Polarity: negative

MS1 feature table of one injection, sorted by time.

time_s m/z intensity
379 633.277 8.1e0
379 162.894 5.0e0
380 676.247 8.1e0
380 562.341 4.1e0
380 640.107 2.5e1
381 641.124 2.5e1
381 206.981 2.0e1
381 675.263 1.7e1
381 100.938 1.6e1
381 183.014 1.2e1
381 839.368 9.1e0
381 564.352 6.1e0
381 795.315 5.1e0
381 174.880 1.2e1
382 469.784 6.1e0
383 179.113 2.3e1
383 144.927 1.7e1
383 675.285 1.7e1
383 103.925 1.5e1
383 101.943 1.0e1
383 179.108 2.1e1
383 641.104 1.8e1
383 631.273 1.2e1
383 133.017 7.6e0
384 173.876 1.2e1
384 172.871 7.1e0
385 206.977 2.4e1
385 563.352 1.6e1
385 115.922 2.8e1
385 162.987 1.2e1
385 185.039 9.8e0
386 561.321 1.9e1
386 134.989 1.5e1
386 218.876 8.1e0
386 183.016 1.5e1
386 521.317 9.5e0
387 605.362 2.0e1
387 118.994 1.1e1
387 691.269 1.3e1
387 761.308 1.0e1
